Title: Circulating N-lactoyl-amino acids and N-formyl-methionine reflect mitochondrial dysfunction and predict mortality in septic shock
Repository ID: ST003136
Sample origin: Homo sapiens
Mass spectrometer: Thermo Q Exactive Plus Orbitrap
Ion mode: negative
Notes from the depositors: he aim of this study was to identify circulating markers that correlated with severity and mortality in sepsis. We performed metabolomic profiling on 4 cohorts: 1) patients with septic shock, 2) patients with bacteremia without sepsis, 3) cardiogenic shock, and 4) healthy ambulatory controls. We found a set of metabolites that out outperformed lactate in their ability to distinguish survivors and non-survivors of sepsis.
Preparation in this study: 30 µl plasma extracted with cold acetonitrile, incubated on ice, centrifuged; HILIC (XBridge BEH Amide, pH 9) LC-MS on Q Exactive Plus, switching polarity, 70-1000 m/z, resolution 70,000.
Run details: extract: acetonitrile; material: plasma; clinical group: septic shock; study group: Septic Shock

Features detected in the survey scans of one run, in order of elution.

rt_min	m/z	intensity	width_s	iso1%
2.66	114.056	6.5e4	12	-
2.68	165.092	2.5e5	23	-
2.68	125.024	1.5e5	17	-
2.68	123.045	1.4e5	21	-
2.68	190.994	1.0e5	13	-
2.68	547.203	9.6e4	12	-
2.68	87.000	8.3e4	15	-
2.68	87.019	7.7e4	15	-
2.68	250.109	6.0e4	11	-
2.68	105.019	5.9e4	20	-
2.70	761.301	7.4e5	20	46
2.70	213.017	3.2e5	11	-
2.70	71.050	3.0e5	27	-
2.70	167.035	3.0e5	27	-
2.70	219.037	1.9e5	11	-
2.70	71.014	1.3e5	20	-
2.70	482.164	1.0e5	10	-
2.70	125.900	8.8e4	17	-
2.70	165.019	8.0e4	23	-
2.70	221.034	7.1e4	9	-
2.70	117.069	6.3e4	11	-
2.70	87.020	5.8e4	7	-
2.70	151.997	5.4e4	17	-
2.70	82.149	4.4e4	7	-
2.70	495.127	4.2e4	7	-
2.70	271.077	3.8e4	6	-
2.72	269.151	3.2e5	31	-
2.72	96.970	2.2e5	10	-
2.72	407.129	1.9e5	12	26
2.72	140.047	1.8e5	11	-
2.72	406.136	1.5e5	11	-
2.72	469.081	1.4e5	13	29
2.72	215.015	1.1e5	15	-
2.72	221.999	9.4e4	10	-
2.72	98.967	9.1e4	9	-
2.72	130.011	8.3e4	17	-
2.72	90.010	7.6e4	77	-
2.72	265.057	7.0e4	12	-
2.72	349.243	6.5e4	17	-
2.72	148.983	4.8e4	9	-
2.72	501.136	4.1e4	11	-
2.74	166.027	3.6e5	17	-
2.74	627.241	3.4e5	10	30
2.74	479.153	2.5e5	12	27
2.74	227.087	1.9e5	15	-
2.74	125.036	1.6e5	10	-
2.74	117.014	1.4e5	13	-
2.74	317.099	8.3e4	10	-
2.74	89.991	5.0e4	17	-
2.74	119.068	4.4e4	18	-
2.74	135.020	3.7e4	27	-
2.76	197.007	5.3e5	16	9
2.76	197.022	2.8e5	9	-
2.76	127.001	1.9e5	17	-
2.76	167.066	1.3e5	17	-
2.76	205.035	1.0e5	9	-
2.76	531.208	9.9e4	7	-
2.76	199.019	9.3e4	7	-
2.76	203.042	7.9e4	9	-
2.76	212.981	7.3e4	15	-
2.76	117.041	7.2e4	16	-
2.76	243.104	5.4e4	9	-
2.76	215.990	5.2e4	13	-
2.76	117.064	4.9e4	18	-
2.76	199.038	4.3e4	10	-
2.76	428.118	4.0e4	11	-
2.76	117.073	3.8e4	20	-
2.76	297.171	3.7e4	7	-
2.76	194.004	3.7e4	9	-
2.79	221.067	5.8e5	12	9
2.79	293.055	5.5e5	10	13
2.79	257.078	5.1e5	11	11
2.79	432.151	5.1e5	22	23
2.79	122.037	2.7e5	20	-
2.79	172.022	1.3e5	21	-
2.79	132.067	9.5e4	11	-
2.79	86.970	8.7e4	17	-
2.79	125.900	7.2e4	18	-
2.79	144.967	5.6e4	17	-
2.79	270.154	5.2e4	31	-
2.81	143.108	7.3e5	21	10
2.81	200.017	4.4e5	17	-
2.81	169.012	2.8e5	21	-
2.81	117.013	1.6e5	15	-
2.81	320.074	1.5e5	9	-
2.81	218.989	9.8e4	12	-
2.81	117.070	9.7e4	6	-
2.81	203.027	9.4e4	16	-
2.81	155.108	8.1e4	21	-
2.81	345.094	5.9e4	11	-
2.81	210.088	5.5e4	10	-
2.81	117.044	4.7e4	9	-
2.81	94.005	3.8e4	26	-
2.81	454.172	3.6e4	7	-
2.83	117.098	1.7e5	10	-
2.83	227.054	1.5e5	16	-
2.83	340.104	1.5e5	7	-
2.83	196.047	1.4e5	10	-
2.83	199.059	1.3e5	21	-
2.83	454.134	9.5e4	22	-
2.83	249.062	7.9e4	12	-
2.83	117.063	7.1e4	20	-
2.83	163.061	5.4e4	15	-
2.83	279.109	4.7e4	7	-
2.83	252.072	4.0e4	9	-
2.85	436.136	4.9e5	7	25
2.85	99.009	3.8e5	28	-
2.85	318.096	9.0e4	16	-
2.85	230.064	7.3e4	16	-
2.85	281.124	4.3e4	7	-
2.85	127.897	3.7e4	9	-
2.87	962.340	8.0e4	17	55
2.87	586.170	6.1e4	17	-
2.87	117.038	5.0e4	20	-
2.89	288.049	5.7e5	12	14
2.89	178.131	2.3e5	13	-
2.89	177.973	1.8e5	13	-
2.89	296.114	1.2e5	12	-
2.89	178.034	1.1e5	7	-
2.89	217.089	8.8e4	13	-
2.89	304.023	8.4e4	13	-
2.89	375.106	7.8e4	7	-
2.89	566.210	6.8e4	10	-
2.89	558.198	6.7e4	16	-
2.89	86.983	6.1e4	11	-
2.89	84.029	4.9e4	30	-
2.89	818.593	3.8e4	10	-
2.91	277.976	5.3e5	20	13
2.91	570.196	5.2e5	18	29
2.91	291.059	2.4e5	12	-
2.91	84.009	2.4e5	21	-
2.91	87.012	2.0e5	13	-
2.91	177.970	1.4e5	11	-
2.91	580.132	9.9e4	16	43
2.91	74.025	8.8e4	27	-
2.91	266.067	8.1e4	10	-
2.91	122.025	4.9e4	29	-
2.91	960.632	4.8e4	12	-
2.91	592.178	4.2e4	10	-
2.91	352.016	4.1e4	16	-
2.91	313.041	3.8e4	16	-
2.93	178.043	8.2e5	26	-
2.93	128.035	2.5e5	26	-
2.93	300.040	1.6e5	39	-
2.93	401.074	1.0e5	17	-
2.93	240.096	6.3e4	15	-
2.93	771.236	6.2e4	16	71
2.93	389.076	4.2e4	17	-
2.93	152.047	4.2e4	11	-
2.93	235.119	4.2e4	10	-
2.93	87.014	4.0e4	9	-
2.93	364.053	3.6e4	17	-
2.95	548.214	8.9e5	17	31
2.95	178.042	8.4e5	13	-
2.95	178.040	3.3e5	13	-
2.95	135.065	3.2e5	10	-
2.95	133.051	2.7e5	22	-
2.95	178.037	1.7e5	15	-
2.95	90.022	9.3e4	6	-
2.95	584.175	9.0e4	13	-
2.95	310.031	8.8e4	16	-
2.95	229.002	6.2e4	18	-
2.95	243.039	4.8e4	11	-
2.97	117.052	3.2e5	21	-
2.97	91.040	1.9e5	11	-
2.97	178.024	1.3e5	10	-
2.97	395.065	1.2e5	16	-
2.97	463.147	1.0e5	11	-
2.97	156.013	7.4e4	70	-
2.97	996.916	7.4e4	12	-
2.97	176.763	7.3e4	11	-
2.97	263.068	6.9e4	13	-
2.97	175.098	5.7e4	35	-
2.97	817.858	5.2e4	12	-
2.97	307.033	4.5e4	10	-
2.97	135.056	4.3e4	24	-
2.99	161.046	9.4e5	37	10
2.99	85.005	8.4e5	20	-
2.99	186.041	4.2e5	17	-
2.99	178.129	2.1e5	6	-
2.99	240.026	1.3e5	11	-
2.99	178.080	9.8e4	9	-
2.99	178.083	9.6e4	10	-
2.99	263.122	8.4e4	13	-
2.99	117.042	6.8e4	12	-
2.99	551.214	6.8e4	7	-
2.99	359.115	5.6e4	15	-
2.99	216.007	5.4e4	18	-
2.99	654.253	5.3e4	7	-
2.99	281.089	5.3e4	12	-
2.99	132.020	4.8e4	34	-
2.99	89.043	4.3e4	9	-
2.99	165.041	3.9e4	17	-
2.99	262.039	3.6e4	11	-
3.01	200.033	8.9e5	20	-
3.01	73.030	6.0e5	6	-
3.01	147.066	4.9e5	16	-
3.01	284.089	4.3e5	10	15
3.01	260.054	3.8e5	17	15
3.01	360.109	2.6e5	15	-
3.01	460.148	1.8e5	10	20
3.01	341.110	1.7e5	12	-
3.01	573.196	9.8e4	9	-
3.01	753.298	7.7e4	13	-
3.01	561.183	6.8e4	17	-
3.01	581.241	6.4e4	34	53
3.01	362.119	6.0e4	16	-
3.01	76.970	6.0e4	13	-
3.01	324.095	4.5e4	9	-
3.01	239.060	4.3e4	16	-
3.01	526.248	3.8e4	12	-
3.01	236.971	3.6e4	11	-
3.01	383.095	3.5e4	10	-
3.03	149.047	1.8e5	10	-
3.03	282.036	1.3e5	13	-
3.03	203.033	5.6e4	7	-
3.03	651.252	5.2e4	9	-
3.03	775.280	4.9e4	12	-
3.07	382.091	1.6e5	11	-
3.07	344.157	1.5e5	12	27
3.07	262.033	1.5e5	20	-
3.07	177.041	1.4e5	16	-
3.07	356.099	1.3e5	13	-
3.07	201.036	1.1e5	15	-
3.07	361.113	5.0e4	10	-
3.07	147.947	4.4e4	23	-
3.07	148.070	4.2e4	11	-
3.07	136.991	3.9e4	16	-
3.07	461.094	3.8e4	15	-
3.07	585.179	3.7e4	12	-
3.09	263.029	2.9e5	20	-
3.09	91.030	2.6e5	14	-
3.09	135.012	1.2e5	7	-
3.09	264.130	7.3e4	6	-
3.09	392.061	7.0e4	9	-
3.09	276.028	5.6e4	15	-
3.09	263.054	5.0e4	5	-
3.09	562.191	4.6e4	12	-
3.11	422.121	6.1e5	6	-
3.11	124.002	2.0e5	69	-
3.11	306.058	1.3e5	7	-
3.11	257.992	1.1e5	6	-
3.11	437.050	7.5e4	17	-
3.11	344.208	5.5e4	11	-
3.13	239.009	3.1e5	6	-
3.13	427.114	2.7e5	6	19
3.13	435.089	1.3e5	5	-
3.13	613.225	1.3e5	7	35
3.13	195.087	1.2e5	8	-
3.13	443.090	9.0e4	7	-
3.13	251.984	8.8e4	4	-
3.13	186.056	7.1e4	8	-
3.15	159.103	2.4e5	18	-
3.15	441.093	2.1e5	12	-
3.15	178.132	1.9e5	12	-
3.15	215.014	1.3e5	12	-
3.15	119.947	9.1e4	5	-
3.15	135.066	8.0e4	7	-
3.17	425.120	1.8e5	8	-
3.17	197.808	1.7e5	14	-
3.17	202.072	1.7e5	11	-
3.17	250.949	1.5e5	8	-
3.17	368.117	1.5e5	14	-
3.17	201.027	1.1e5	14	-
3.17	627.204	8.4e4	6	-
3.17	303.083	7.9e4	9	-
3.17	176.761	7.5e4	9	-
3.17	319.063	5.5e4	8	-
3.17	381.131	5.4e4	7	-
3.17	118.969	4.9e4	9	-
3.17	320.066	4.7e4	18	-
3.19	117.019	8.1e5	4	-
3.19	111.020	5.2e5	9	-
3.19	288.922	4.5e5	8	-
3.19	286.925	3.8e5	8	-
3.19	178.130	3.4e5	5	-
3.19	391.174	1.7e5	8	-
3.19	195.811	1.7e5	13	-
3.19	371.105	1.6e5	15	-
3.19	220.065	1.4e5	7	-
3.19	92.026	1.3e5	18	-
3.19	252.946	1.2e5	6	-
3.19	290.919	1.2e5	8	-
3.19	158.871	1.2e5	12	-
3.19	317.066	1.1e5	13	-
3.19	160.868	1.0e5	14	-
3.19	153.869	9.6e4	7	-
3.19	155.866	8.8e4	7	-
3.19	160.040	8.6e4	13	-
3.19	333.996	8.1e4	6	-
3.19	378.122	7.2e4	5	-
3.21	171.008	4.5e5	7	-
3.21	294.993	4.0e5	13	-
3.21	170.997	3.3e5	9	-
3.21	112.047	3.0e5	8	-
3.21	177.972	2.9e5	3	-
3.21	213.017	2.7e5	16	-
3.21	169.834	2.7e5	14	-
3.21	280.036	1.7e5	8	-
3.21	281.114	1.7e5	7	-
3.21	178.085	1.4e5	9	-
3.21	125.900	1.4e5	11	-
3.21	178.080	1.3e5	7	-
3.21	384.718	1.3e5	10	-
3.21	168.858	1.2e5	12	-
3.21	293.997	1.1e5	9	-
3.21	398.104	1.1e5	13	-
3.21	166.860	1.0e5	12	-
3.21	236.056	9.2e4	12	-
3.21	199.805	9.2e4	15	-
3.21	135.971	6.3e4	19	-
3.21	349.669	5.5e4	19	-
3.23	152.884	9.3e5	13	-
3.23	85.030	8.0e5	13	-
3.23	266.804	4.9e5	10	-
3.23	135.895	4.6e5	16	-
3.23	77.040	3.2e5	10	-
3.23	154.881	3.2e5	12	-
3.23	167.837	3.1e5	13	-
3.23	286.772	2.1e5	12	-
3.23	132.900	2.0e5	16	-
3.23	147.030	1.9e5	13	-
3.23	243.076	1.7e5	12	-
3.23	315.164	1.6e5	8	-
3.23	171.832	1.4e5	14	-
3.23	110.025	1.3e5	8	-
3.23	344.731	1.1e5	13	-
3.23	248.096	1.1e5	13	-
3.23	302.065	9.0e4	8	-
3.23	110.036	8.0e4	14	-
3.23	140.047	7.7e4	27	-
3.23	359.077	6.6e4	7	-
3.23	261.134	6.5e4	9	-
3.23	367.155	5.3e4	7	-
3.23	382.722	4.7e4	5	-
3.25	150.887	9.6e5	12	-
3.25	268.801	7.6e5	12	-
3.25	113.049	7.1e5	9	-
3.25	179.048	6.8e5	10	-
3.25	313.057	6.1e5	13	20
3.25	349.033	2.7e5	12	-
3.25	246.044	2.3e5	14	-
3.25	245.139	2.2e5	12	-
3.25	197.032	1.9e5	10	-
3.25	257.078	1.6e5	9	-
3.25	224.819	1.3e5	10	-
3.25	342.734	1.2e5	10	-
3.25	389.137	1.2e5	12	-
3.25	351.030	1.1e5	9	-
3.25	453.177	1.0e5	7	-
3.25	300.068	9.2e4	14	-
3.25	282.033	8.4e4	8	-
3.25	402.689	8.2e4	9	-
3.25	186.077	7.6e4	13	-
3.25	179.353	7.3e4	10	-
3.25	176.764	6.8e4	5	-
3.25	228.813	6.6e4	9	-
3.25	111.009	6.3e4	37	-
3.25	257.043	6.0e4	12	-
3.25	187.134	5.5e4	9	-
3.25	393.131	5.2e4	9	-
3.27	96.922	8.9e5	9	-
3.27	210.842	6.0e5	12	-
3.27	207.087	5.2e5	9	-
3.27	149.045	4.8e5	12	-
3.27	410.058	3.4e5	14	22
3.27	250.093	3.1e5	10	-
3.27	123.902	3.0e5	22	-
3.27	326.760	2.6e5	12	-
3.27	272.795	1.9e5	10	-
3.27	132.045	1.6e5	29	-
3.27	159.030	1.4e5	31	-
3.27	324.762	1.3e5	12	-
3.27	151.022	1.2e5	6	-
3.27	330.092	1.1e5	18	-
3.27	369.120	1.1e5	13	-
3.27	330.754	1.1e5	8	-
3.27	291.075	1.1e5	8	-
3.27	476.183	1.0e5	10	-
3.27	301.051	1.0e5	13	-
3.27	288.769	9.6e4	10	-
3.27	245.025	8.5e4	9	-
3.27	363.076	8.3e4	15	-
3.27	262.112	8.2e4	13	-
3.27	268.065	6.5e4	13	-
3.27	177.019	6.1e4	5	-
3.27	224.044	5.4e4	19	-
3.27	83.014	4.3e4	16	-
3.29	263.063	8.1e5	13	-
3.29	175.025	6.7e5	13	-
3.29	108.902	5.9e5	15	-
3.29	98.967	5.7e5	10	-
3.29	270.798	5.5e5	12	-
3.29	193.035	4.8e5	10	-
3.29	353.161	4.6e5	13	21
3.29	208.845	4.6e5	12	-
3.29	161.009	4.6e5	14	-
3.29	222.077	4.5e5	12	16
3.29	113.024	4.3e5	14	-
3.29	110.899	3.9e5	14	-
